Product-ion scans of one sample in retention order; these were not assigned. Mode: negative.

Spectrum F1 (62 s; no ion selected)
# INTENSE, > 33 %
313.2; 386.0; 418.6
# MODERATE, 8–33 %
319.3; 359.4; 398.7

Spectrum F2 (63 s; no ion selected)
# INTENSE, > 33 %
335.2; 353.2; 402.9
# MODERATE, 8–33 %
359.1

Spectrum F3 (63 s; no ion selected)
# INTENSE, > 33 %
302.6; 322.9; 343.5; 358.4; 442.9; 570.7
# MODERATE, 8–33 %
338.4; 399.7; 430.1
# FAINT, ≤ 8 %
811.5

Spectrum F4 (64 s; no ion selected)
# INTENSE, > 33 %
314.8; 340.0; 408.4; 441.0; 532.0; 576.5

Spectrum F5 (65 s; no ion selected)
# INTENSE, > 33 %
319.6; 339.1; 360.7; 635.2

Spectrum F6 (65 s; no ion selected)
# INTENSE, > 33 %
319.9; 379.2; 404.1
# MODERATE, 8–33 %
341.4; 426.6

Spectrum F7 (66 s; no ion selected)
# INTENSE, > 33 %
318.0; 547.6
# MODERATE, 8–33 %
303.7

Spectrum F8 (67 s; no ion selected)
# INTENSE, > 33 %
341.0; 375.0; 410.2; 436.0
# MODERATE, 8–33 %
322.0; 464.0; 842.6

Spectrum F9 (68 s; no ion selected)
# INTENSE, > 33 %
342.8; 358.6; 398.6; 403.4; 428.2; 501.1
# MODERATE, 8–33 %
470.3

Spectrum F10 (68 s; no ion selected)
# INTENSE, > 33 %
319.1; 370.2; 446.0; 463.5
# MODERATE, 8–33 %
378.5; 426.8; 552.7

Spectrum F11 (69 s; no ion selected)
# INTENSE, > 33 %
339.6; 358.4; 399.8; 532.6
# MODERATE, 8–33 %
303.6; 448.6

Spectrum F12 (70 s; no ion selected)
# INTENSE, > 33 %
323.0; 387.0; 406.5; 462.8
# MODERATE, 8–33 %
418.5

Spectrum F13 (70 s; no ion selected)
# INTENSE, > 33 %
302.2; 322.5; 339.1; 358.6; 365.0; 387.2
# MODERATE, 8–33 %
532.1

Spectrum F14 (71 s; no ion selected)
# INTENSE, > 33 %
360.0; 399.0
# MODERATE, 8–33 %
318.7; 338.2; 343.5; 387.7; 419.0; 582.8

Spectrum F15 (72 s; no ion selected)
# INTENSE, > 33 %
302.5; 314.0; 324.0; 342.3; 358.5; 422.0; 436.0; 442.8; 475.6; 492.6; 553.7

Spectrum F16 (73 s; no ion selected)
# INTENSE, > 33 %
336.8; 378.3; 454.2; 485.2

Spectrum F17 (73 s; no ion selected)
# INTENSE, > 33 %
318.6; 339.5; 371.1; 491.0
# MODERATE, 8–33 %
322.5; 398.7

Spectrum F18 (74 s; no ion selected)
# INTENSE, > 33 %
313.2; 323.4; 358.8; 532.0
# MODERATE, 8–33 %
340.0; 399.0; 421.0; 604.0

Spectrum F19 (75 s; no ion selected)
# INTENSE, > 33 %
359.0; 397.2; 449.2
# MODERATE, 8–33 %
314.2; 431.0

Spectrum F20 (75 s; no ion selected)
# INTENSE, > 33 %
314.3; 358.8
# MODERATE, 8–33 %
318.5; 339.3; 348.1; 383.2; 386.2; 403.2; 409.4; 440.0; 531.5
# FAINT, ≤ 8 %
641.5

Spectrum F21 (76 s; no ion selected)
# INTENSE, > 33 %
378.2; 425.6; 494.2
# MODERATE, 8–33 %
302.6; 362.6; 719.0

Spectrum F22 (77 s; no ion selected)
# INTENSE, > 33 %
322.5; 341.0; 434.0; 493.0
# MODERATE, 8–33 %
302.8; 315.4; 399.4; 427.2; 562.6; 626.0

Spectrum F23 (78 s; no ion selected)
# INTENSE, > 33 %
315.0; 323.8; 336.2; 402.9
# MODERATE, 8–33 %
341.0; 414.0

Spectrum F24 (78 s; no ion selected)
# INTENSE, > 33 %
319.5; 342.7; 358.1; 373.2; 406.8; 426.7
# MODERATE, 8–33 %
324.0; 337.6; 400.5

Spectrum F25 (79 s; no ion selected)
# INTENSE, > 33 %
373.2; 380.4; 404.5; 421.0; 442.2
# MODERATE, 8–33 %
340.0; 368.0

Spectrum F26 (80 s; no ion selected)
# INTENSE, > 33 %
322.1; 359.2; 381.0; 532.4
# MODERATE, 8–33 %
301.8; 314.8; 419.0
# FAINT, ≤ 8 %
467.7

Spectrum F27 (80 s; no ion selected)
# INTENSE, > 33 %
303.6; 338.4; 368.0; 416.8
# MODERATE, 8–33 %
779.3

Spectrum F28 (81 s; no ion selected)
# INTENSE, > 33 %
304.0; 321.4; 407.8; 526.7; 780.0
# MODERATE, 8–33 %
314.5

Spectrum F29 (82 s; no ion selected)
# INTENSE, > 33 %
325.7; 358.5; 380.6; 397.7; 479.5

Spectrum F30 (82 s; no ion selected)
# INTENSE, > 33 %
320.7; 372.0; 378.0; 403.0
# MODERATE, 8–33 %
314.0; 333.6; 397.8
# FAINT, ≤ 8 %
532.5

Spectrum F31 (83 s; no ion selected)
# INTENSE, > 33 %
338.0; 358.8; 446.0; 817.0
# MODERATE, 8–33 %
301.4; 380.6; 405.6; 533.5
# FAINT, ≤ 8 %
418.5

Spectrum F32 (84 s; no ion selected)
# INTENSE, > 33 %
317.7; 337.5; 358.9; 384.0

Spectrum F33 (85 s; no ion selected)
# INTENSE, > 33 %
322.0; 339.1; 358.3; 420.1; 447.1
# MODERATE, 8–33 %
390.0; 406.4; 466.0

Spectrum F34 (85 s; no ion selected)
# INTENSE, > 33 %
314.7; 358.2
# MODERATE, 8–33 %
321.3; 342.0; 379.2; 405.6; 420.0; 454.0; 474.6; 491.8; 555.0

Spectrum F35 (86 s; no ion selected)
# INTENSE, > 33 %
320.0; 339.1; 358.3; 399.0
# MODERATE, 8–33 %
406.2; 423.3; 428.8; 516.4; 532.0; 820.2

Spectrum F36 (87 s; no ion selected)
# INTENSE, > 33 %
301.3; 377.9; 418.8; 513.6
# MODERATE, 8–33 %
314.3; 370.0

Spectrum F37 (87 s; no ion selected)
# INTENSE, > 33 %
301.2; 359.0; 514.9
# MODERATE, 8–33 %
351.0; 378.6; 434.0

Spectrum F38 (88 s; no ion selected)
# INTENSE, > 33 %
302.4; 344.9; 369.2; 418.8; 492.0
# MODERATE, 8–33 %
406.0

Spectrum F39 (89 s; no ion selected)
# INTENSE, > 33 %
320.8; 340.0; 381.8; 474.0
# MODERATE, 8–33 %
358.8; 368.6; 389.3; 494.0

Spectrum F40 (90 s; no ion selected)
# INTENSE, > 33 %
339.0; 421.3; 506.5
# MODERATE, 8–33 %
400.0; 405.0; 427.7

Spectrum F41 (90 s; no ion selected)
# INTENSE, > 33 %
321.5; 344.3; 378.9; 471.0
# MODERATE, 8–33 %
340.0; 358.4; 367.4; 387.2; 404.0; 428.0; 446.6; 463.6; 532.0; 602.5; 620.8; 733.6
# FAINT, ≤ 8 %
511.7

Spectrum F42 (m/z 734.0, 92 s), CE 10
# INTENSE, > 33 %
733.8
# MODERATE, 8–33 %
323.0; 350.1; 355.0; 384.0; 400.0; 417.0; 433.1; 439.0; 448.9; 467.9; 484.9; 516.0; 529.9; 532.0; 573.9; 613.8; 715.8

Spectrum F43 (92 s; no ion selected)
# INTENSE, > 33 %
322.0; 339.2; 397.3; 451.0
# MODERATE, 8–33 %
357.8

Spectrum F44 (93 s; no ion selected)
# INTENSE, > 33 %
358.7; 382.2; 423.2
# MODERATE, 8–33 %
322.6; 389.6; 860.1

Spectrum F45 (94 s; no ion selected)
# INTENSE, > 33 %
313.3; 358.9; 367.0; 386.6; 421.0
# MODERATE, 8–33 %
415.8

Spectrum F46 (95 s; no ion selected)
# INTENSE, > 33 %
381.0; 421.2
# MODERATE, 8–33 %
322.5; 340.9; 398.7; 484.5

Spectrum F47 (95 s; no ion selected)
# INTENSE, > 33 %
304.2; 341.3; 358.8; 386.7; 397.0
# MODERATE, 8–33 %
314.6; 319.3; 353.8; 412.6; 503.4; 530.5

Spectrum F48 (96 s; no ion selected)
# INTENSE, > 33 %
358.9; 398.0

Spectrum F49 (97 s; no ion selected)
# INTENSE, > 33 %
403.5

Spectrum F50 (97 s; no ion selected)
# INTENSE, > 33 %
358.6; 379.6

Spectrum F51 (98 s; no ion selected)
# INTENSE, > 33 %
357.8
# MODERATE, 8–33 %
314.8; 589.4

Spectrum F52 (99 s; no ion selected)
# INTENSE, > 33 %
314.6; 321.8; 341.8; 358.9; 398.9; 425.2
# MODERATE, 8–33 %
304.0; 480.0

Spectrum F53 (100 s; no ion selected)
# INTENSE, > 33 %
387.4
# MODERATE, 8–33 %
301.4; 313.9; 321.6; 340.8; 407.0; 433.2
# FAINT, ≤ 8 %
358.2; 410.5

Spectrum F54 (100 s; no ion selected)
# INTENSE, > 33 %
302.8; 315.0; 334.8
# MODERATE, 8–33 %
358.5; 414.0

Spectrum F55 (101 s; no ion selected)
# INTENSE, > 33 %
405.5; 531.6
# MODERATE, 8–33 %
358.0; 378.6; 485.7

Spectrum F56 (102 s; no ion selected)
# INTENSE, > 33 %
320.5; 358.3; 406.0
# MODERATE, 8–33 %
531.5

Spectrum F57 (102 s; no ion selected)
# INTENSE, > 33 %
404.7; 428.0; 513.0
# MODERATE, 8–33 %
339.6; 379.8; 399.4
# FAINT, ≤ 8 %
778.5

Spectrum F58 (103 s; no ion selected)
# INTENSE, > 33 %
358.7; 521.0
# MODERATE, 8–33 %
334.0; 441.5; 578.6

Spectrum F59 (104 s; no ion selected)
# INTENSE, > 33 %
301.6; 321.4; 399.6
# MODERATE, 8–33 %
531.5

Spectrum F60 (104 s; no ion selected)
# INTENSE, > 33 %
358.8; 378.8; 405.2; 453.9
# MODERATE, 8–33 %
423.2
# FAINT, ≤ 8 %
370.5

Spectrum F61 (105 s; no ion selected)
# INTENSE, > 33 %
301.7; 320.0; 339.3; 355.4
# MODERATE, 8–33 %
378.6; 395.6; 470.5; 574.1
# FAINT, ≤ 8 %
314.7; 514.7; 531.5

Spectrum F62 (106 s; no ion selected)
# INTENSE, > 33 %
318.1; 359.0; 385.4; 422.8; 463.0; 471.4; 486.2; 549.2

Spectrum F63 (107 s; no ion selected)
# INTENSE, > 33 %
379.2; 532.6; 794.0
# MODERATE, 8–33 %
304.0; 334.2; 429.5; 445.8; 491.7

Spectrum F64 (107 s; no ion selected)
# INTENSE, > 33 %
358.7; 383.9; 431.0; 444.8
# MODERATE, 8–33 %
302.5; 326.4; 378.3; 405.2; 419.8; 463.6
# FAINT, ≤ 8 %
350.5; 531.5

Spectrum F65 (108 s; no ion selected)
# INTENSE, > 33 %
322.0; 334.5; 398.6; 404.0; 410.8; 444.2; 458.3; 574.0
# MODERATE, 8–33 %
382.6; 530.8; 708.2

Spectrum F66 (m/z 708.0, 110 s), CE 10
# INTENSE, > 33 %
493.9; 504.0; 687.9; 707.9
# MODERATE, 8–33 %
324.9; 370.9; 396.9; 435.9; 443.9; 479.9; 519.9; 524.0; 548.0; 553.9; 603.9; 628.0; 668.0; 689.7

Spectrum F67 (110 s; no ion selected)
# INTENSE, > 33 %
359.1; 400.1
# MODERATE, 8–33 %
303.6; 409.2; 757.2

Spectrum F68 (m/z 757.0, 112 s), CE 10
# INTENSE, > 33 %
331.1; 341.0; 347.1; 443.0; 475.0; 512.9; 552.8; 576.9; 613.0; 617.0; 629.1; 656.8; 696.9; 736.9; 756.9
# MODERATE, 8–33 %
359.0; 467.0; 511.0

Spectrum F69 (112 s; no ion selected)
# INTENSE, > 33 %
322.3; 402.0; 423.1; 470.0
# MODERATE, 8–33 %
358.1; 429.1; 432.0; 437.6; 446.0
# FAINT, ≤ 8 %
442.0; 598.7

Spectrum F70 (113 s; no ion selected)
# INTENSE, > 33 %
313.4; 322.9; 358.7; 398.0; 440.0; 471.4
# MODERATE, 8–33 %
382.6; 391.6; 418.3; 427.3

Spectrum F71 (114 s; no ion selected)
# INTENSE, > 33 %
315.2; 322.9; 338.1; 352.0; 369.3; 378.6; 389.6; 514.4
# MODERATE, 8–33 %
503.5

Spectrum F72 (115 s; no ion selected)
# INTENSE, > 33 %
322.6; 339.5; 425.0; 469.5; 495.0; 532.3
# MODERATE, 8–33 %
335.1; 379.0; 384.0; 419.2; 517.0
# FAINT, ≤ 8 %
314.5

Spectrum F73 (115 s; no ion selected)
# INTENSE, > 33 %
341.5; 358.7
# MODERATE, 8–33 %
333.2; 378.4; 398.2; 427.9; 466.0

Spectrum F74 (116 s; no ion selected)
# INTENSE, > 33 %
320.1; 358.9; 387.8; 403.8; 427.0; 460.0
# MODERATE, 8–33 %
301.4; 398.0; 423.8; 437.4

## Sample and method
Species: Mus musculus
MS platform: ABI Sciex 5500 QTrap
Preparation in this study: Lens homogenized in PBS, chloroform/methanol extraction with NaCl phase separation, dried organic phase reconstituted in chloroform/methanol; reversed-phase C18 LC, negative mode on ABI Sciex 5500 QTrap (EMS with IDA, precursor scans).
Sample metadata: genotype: Gpx4 knockout; material: embryonic eye lens; time: embryonic day 18.5; method: precursor scan 255, negative mode, C18; sample source: Eye lens tissue
Title: Deficiency in glutathione peroxidase 4 (GPX4) results in abnormal lens development and newborn cataract
